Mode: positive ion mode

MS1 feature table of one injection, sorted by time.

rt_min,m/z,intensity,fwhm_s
13.02,115.966,3.5e1,48
13.02,429.311,2.9e1,5
13.02,241.886,2.2e1,5
13.02,742.483,1.4e1,5
13.02,313.906,1.3e1,11
13.02,163.991,1.0e1,5
13.03,509.290,4.1e1,5
13.03,497.304,1.9e1,7
13.03,144.981,1.5e1,7
13.03,433.230,1.2e1,7
13.03,167.987,1.1e1,5
13.04,588.378,2.1e1,5
13.04,128.949,1.4e1,4
13.05,184.987,5.2e1,31
13.05,743.470,1.2e1,9
13.06,545.386,4.9e1,16
13.06,616.416,9.2e0,3
13.07,497.318,2.3e1,4
13.07,101.010,1.1e1,4
13.07,101.509,1.0e1,9
13.07,509.284,3.4e1,5
13.07,145.958,1.7e1,5
13.07,463.721,1.3e1,3
13.07,391.177,1.0e1,3
13.07,562.218,1.0e1,4
13.08,182.963,3.5e1,3
13.08,510.349,3.1e1,4
13.08,926.422,2.0e1,5
13.08,101.073,1.9e1,6
13.08,742.470,1.7e1,5
13.08,303.687,1.2e1,6
13.08,975.428,1.2e1,7
13.09,891.563,5.1e1,3
13.09,901.452,2.4e1,5
13.09,394.356,1.4e1,6
13.10,712.473,5.8e1,7
13.10,693.451,4.3e1,9
13.10,464.220,3.8e1,10
13.11,141.960,4.6e1,8
13.12,465.721,5.4e1,8
13.12,184.984,4.9e1,3
13.12,896.509,3.0e1,6
13.12,223.995,2.5e1,3
13.12,927.446,2.3e1,6
13.12,142.992,2.1e1,8
13.12,364.337,1.4e1,3
13.12,354.280,1.4e1,5
13.13,113.965,3.6e1,8
13.13,678.480,1.1e1,3
13.13,313.898,9.4e0,4
13.14,154.970,2.2e1,4
13.14,313.908,1.3e1,8
13.14,117.958,1.1e1,4
13.15,353.275,4.4e1,6
13.15,165.986,2.7e1,2
13.15,976.447,1.0e1,2
13.16,595.287,3.0e1,6
13.16,896.483,2.5e1,5
13.16,158.004,1.0e1,3
13.17,100.012,2.0e1,6
13.17,145.953,1.8e1,5
13.18,241.888,3.5e1,9
13.18,154.998,1.1e1,4
13.18,617.425,9.1e0,6
13.18,182.969,4.5e1,7
13.18,595.300,4.2e1,8
13.18,927.426,1.9e1,2
13.18,926.433,1.7e1,5
13.18,114.016,1.0e1,3
13.19,271.197,1.8e1,4
13.19,128.952,1.6e1,7
13.19,117.962,1.1e1,3
13.20,113.965,3.9e1,10
13.20,140.956,1.3e1,6
13.20,335.154,1.2e1,3
13.21,464.225,1.7e1,2
13.21,855.500,1.1e1,4
13.23,140.999,3.7e1,15
13.23,590.425,1.0e1,2
13.23,143.961,4.2e1,8
13.23,353.269,3.7e1,5
13.24,154.972,2.9e1,4
13.24,364.341,1.0e1,6
13.25,142.995,2.1e1,3
13.25,101.010,1.2e1,8
13.25,114.019,1.0e1,4
13.28,182.966,4.5e1,7
13.28,158.964,3.3e1,12
13.28,466.248,1.8e1,3
13.28,491.277,1.8e1,6
13.28,137.963,1.6e1,7
13.29,223.988,2.9e1,9
13.29,487.370,1.5e1,5
13.29,145.958,2.2e1,6
13.29,138.966,1.1e1,4
13.30,158.005,1.2e1,11
13.30,149.024,1.0e1,4
13.30,457.243,9.3e0,5
13.31,526.433,1.8e1,7
13.31,144.993,1.1e1,6
13.33,112.518,3.1e1,36
13.34,537.190,3.2e1,4
13.34,482.397,1.4e1,6
13.34,128.956,1.4e1,5
13.34,223.988,2.8e1,5
13.34,142.991,1.8e1,4
13.34,300.981,1.7e1,5
13.34,101.070,1.6e1,6
13.36,101.506,1.3e1,4
13.36,284.905,1.1e1,5
13.37,484.296,1.1e1,3
13.38,417.239,2.2e1,5
13.38,145.953,2.1e1,10
13.38,300.975,2.0e1,3
13.39,270.097,2.9e1,3
13.39,335.262,1.8e1,5
13.39,261.227,1.3e1,4
13.39,117.964,1.0e1,3
13.39,291.610,1.0e1,3
13.40,128.952,1.9e1,8
13.40,241.889,2.6e1,10
13.40,140.952,1.4e1,7
13.40,506.264,1.0e1,4
13.41,140.997,3.9e1,6
13.41,466.266,2.5e1,3
13.41,101.010,1.6e1,4
13.42,539.187,5.9e1,3
13.43,141.958,3.9e1,5
13.43,509.286,1.9e1,7
13.43,100.958,1.0e1,7
13.44,186.981,3.1e1,5
13.44,304.979,2.2e1,3
13.45,353.271,5.5e1,8
13.45,158.002,1.5e1,4
13.45,144.979,1.4e1,9
13.45,158.963,2.8e1,5
13.45,435.250,1.7e1,10
13.45,965.525,1.5e1,4
13.45,531.399,1.1e1,6
13.46,505.252,4.5e1,6
13.46,243.891,2.8e1,10
13.46,492.276,1.2e1,5
13.47,101.510,1.1e1,5
13.48,537.194,3.9e1,7
13.48,101.014,1.0e1,5
13.49,466.272,3.0e1,5
13.49,101.073,1.7e1,10
13.49,125.974,1.2e1,5
13.50,505.260,4.9e1,7
13.50,300.981,2.1e1,5
13.51,336.331,3.4e1,4
13.51,417.245,2.8e1,8
13.51,241.882,2.7e1,11
13.51,537.184,3.7e1,5
13.51,336.322,3.1e1,13
13.51,100.011,1.6e1,5
13.52,271.088,2.1e1,5
13.53,313.258,1.8e1,4
13.54,196.000,1.0e1,6
13.55,113.965,3.4e1,22
13.55,270.097,3.3e1,8
13.55,141.958,3.2e1,3
13.55,540.189,2.3e1,6
13.55,579.176,1.0e1,6
13.56,888.538,2.1e1,6
13.56,256.911,1.1e1,4
13.56,473.261,2.7e1,4
13.56,580.215,9.1e0,4
13.57,140.999,4.2e1,9
13.57,158.965,3.0e1,5
13.57,290.609,2.6e1,3
13.57,438.384,1.4e1,4
13.57,284.909,1.2e1,5
13.57,125.970,1.1e1,5
13.58,111.524,5.3e1,6
13.58,529.389,3.7e1,11
13.58,112.520,3.2e1,4
13.58,145.959,2.1e1,7
13.58,893.476,1.9e1,6
13.58,100.017,1.6e1,3
13.59,128.954,1.2e1,7
13.60,599.416,1.9e1,3
13.60,543.172,1.1e1,3
13.61,143.963,4.7e1,19
13.61,464.721,1.3e1,3
13.61,300.979,2.2e1,9
13.61,313.270,2.0e1,3
13.61,144.984,1.5e1,5
13.62,888.527,1.7e1,3
13.63,448.259,3.0e1,10
13.63,600.421,2.2e1,4
13.63,634.400,1.3e1,3
13.63,112.969,1.1e1,3
13.64,537.192,5.0e1,14
13.64,302.983,4.7e1,6
13.64,291.116,1.3e1,6
13.65,112.518,3.6e1,7
13.65,117.961,1.4e1,13
13.66,473.274,2.6e1,5
13.66,304.982,1.9e1,5
13.66,128.950,1.4e1,9
13.66,511.222,1.3e1,6
13.67,271.098,1.3e1,3
13.67,691.422,9.1e0,5
13.68,483.275,5.5e1,25
13.68,399.304,1.6e1,5
13.69,184.989,6.2e1,13
13.69,101.507,1.8e1,8
13.69,615.425,1.4e1,4
13.69,506.266,1.4e1,4
13.69,137.964,1.2e1,4
13.70,505.252,5.8e1,18
13.70,290.612,3.5e1,4
13.70,540.190,2.2e1,7
13.70,534.292,1.8e1,6
13.71,182.965,4.2e1,4
13.71,101.074,1.9e1,11
13.71,338.274,1.6e1,3
13.72,466.262,4.3e1,7
13.72,223.991,3.2e1,22
13.72,156.990,1.5e1,4
13.72,448.261,3.3e1,5
13.72,112.521,2.7e1,9
13.72,142.994,1.5e1,5
13.72,966.546,1.4e1,4
13.72,422.374,1.1e1,5
13.73,186.980,3.2e1,5
13.73,241.890,2.6e1,5
13.73,165.988,2.5e1,16
13.73,521.219,1.0e1,5
13.74,115.968,3.3e1,5
13.74,145.957,2.3e1,7
13.74,633.416,1.7e1,4
13.74,138.976,1.4e1,9
13.74,112.970,1.0e1,5
13.75,144.982,1.5e1,6
13.75,284.915,1.5e1,5
13.75,117.963,1.3e1,3
13.75,579.197,1.1e1,7
13.76,541.186,3.7e1,24
13.76,965.530,1.8e1,5
13.76,417.233,1.8e1,4
13.76,291.112,1.0e1,5
13.77,333.135,1.3e1,4
13.78,243.884,2.8e1,5
13.78,563.380,1.7e1,3
13.78,270.600,1.3e1,5
13.79,145.955,2.8e1,5
13.79,607.254,2.7e1,4
13.79,140.961,9.7e0,6
13.79,178.994,9.1e0,8
13.80,113.017,3.1e1,13
13.80,101.011,1.5e1,4
13.81,482.313,1.2e1,8
13.81,615.391,1.2e1,5
13.81,242.887,1.1e1,2
13.82,539.193,5.5e1,5
13.82,141.961,4.7e1,8
13.82,526.421,1.6e1,4
13.83,525.381,3.5e1,4
13.83,115.966,3.2e1,13
13.83,284.920,1.9e1,6
13.83,563.390,1.9e1,6
13.83,616.416,1.7e1,4
13.83,408.376,1.6e1,8
13.83,556.447,1.0e1,7
13.84,517.390,1.7e1,5
13.84,130.968,9.1e0,5
13.85,154.990,2.8e1,4
13.85,157.000,1.3e1,3
13.86,491.184,1.2e1,4
13.87,417.253,1.7e1,5
13.89,113.966,3.7e1,39
13.89,302.978,2.4e1,5
13.89,429.329,1.9e1,4
13.89,178.992,9.3e0,4
13.89,707.486,1.2e1,3
13.91,541.192,1.7e1,5
13.91,350.328,1.0e1,4
13.92,182.971,4.8e1,5
13.92,140.997,4.4e1,16
13.92,100.960,1.0e1,6
13.92,182.195,9.1e0,6
13.93,158.969,2.8e1,7
13.93,117.962,1.5e1,3
13.93,137.960,1.3e1,6
13.93,163.992,1.1e1,8
13.93,407.336,9.2e0,5
13.94,165.986,2.3e1,4
13.94,438.395,1.3e1,4
13.94,138.988,9.2e0,5
13.94,186.979,3.8e1,5
13.95,245.882,1.6e1,6
13.95,153.959,1.0e1,6
13.96,337.282,2.8e1,3
13.96,114.019,9.6e0,4
13.97,223.995,3.4e1,6
13.97,145.958,2.8e1,3
13.97,182.195,9.1e0,6
13.98,144.985,1.4e1,3
13.99,243.888,3.6e1,9
14.00,702.535,1.4e1,4
14.00,649.395,1.1e1,3
14.01,241.889,4.1e1,5
14.01,617.420,3.0e1,4
14.02,140.996,4.0e1,6
14.02,618.420,3.2e1,5
14.02,601.413,1.6e1,8
14.02,508.340,1.5e1,5
14.03,141.960,5.7e1,4
14.03,633.414,4.1e1,7
14.03,616.409,4.1e1,4
14.03,137.967,1.7e1,16
14.03,336.319,1.0e1,4
14.04,600.420,4.7e1,9
14.04,614.491,1.5e1,5
14.04,381.247,1.5e1,6
14.04,878.628,1.1e1,6
14.05,182.968,5.4e1,17
14.05,284.912,2.0e1,5
14.05,443.342,1.1e1,4
14.05,751.516,1.0e1,4
14.06,144.989,1.7e1,5
14.06,195.996,1.0e1,5
14.08,263.241,5.6e1,3
14.08,186.980,3.8e1,5
14.08,115.968,3.4e1,9
14.08,243.883,3.3e1,6
14.09,422.386,1.3e1,5
14.11,241.890,3.3e1,6
14.11,245.884,1.9e1,8
14.11,790.583,1.9e1,3
14.11,142.993,2.1e1,17
14.11,163.992,1.2e1,5
14.12,355.291,4.4e1,8
14.12,100.012,2.1e1,22
14.12,453.783,1.0e1,3
14.13,408.372,1.2e1,2
14.14,466.271,3.4e1,4
14.15,143.964,4.9e1,8
14.15,633.409,1.7e1,4
14.15,154.973,1.6e1,4
14.15,356.287,1.6e1,6
14.15,790.573,1.3e1,5
14.16,101.071,2.3e1,15
14.16,156.990,1.0e1,7
14.16,311.259,6.1e1,4
14.16,433.075,1.6e1,5
14.17,243.888,3.1e1,6
14.17,397.382,2.6e1,3
14.17,541.198,1.9e1,6
14.17,526.430,1.4e1,6
14.17,117.963,1.1e1,4
14.18,141.986,3.7e1,7
14.18,165.990,2.4e1,8
14.18,114.016,1.1e1,8
14.19,332.151,4.4e1,6
14.19,339.152,1.9e1,4
14.19,284.905,1.8e1,3
14.20,332.147,4.5e1,3
14.20,261.222,4.1e1,5
14.20,309.106,1.7e1,2
14.20,109.101,1.6e1,3
14.20,662.412,1.4e1,5
14.20,320.258,9.5e0,4
14.21,537.186,2.6e1,7
14.21,290.607,1.5e1,7
14.22,658.508,2.1e1,7
14.22,505.245,3.0e1,4
14.22,867.323,1.6e1,4
14.23,1043.624,1.7e1,4
14.23,262.227,1.1e1,3
14.24,708.415,1.7e1,3
14.25,812.535,4.1e1,5
14.25,750.443,2.9e1,6
14.25,253.181,2.0e1,8
14.25,101.009,1.3e1,8
14.26,811.521,5.2e1,4
14.26,707.395,4.5e1,5
14.26,505.356,2.9e1,5
14.26,831.303,2.7e1,7
14.26,760.367,2.2e1,4
14.26,1193.726,1.9e1,7
14.26,1251.629,1.7e1,6
14.26,179.145,1.4e1,6
14.26,720.441,1.1e1,3
14.27,336.269,6.0e1,5
14.27,269.093,5.8e1,3
14.27,766.382,4.9e1,8
14.27,186.973,2.7e1,3
14.27,489.346,2.5e1,5
14.27,817.380,2.0e1,3
14.27,852.392,1.2e1,6
14.27,337.275,6.1e1,6
14.27,768.379,6.0e1,5
14.27,694.453,5.5e1,4
14.27,667.395,4.9e1,4
14.27,649.402,3.9e1,6
14.27,1444.926,2.5e1,4
14.27,1249.642,2.5e1,3
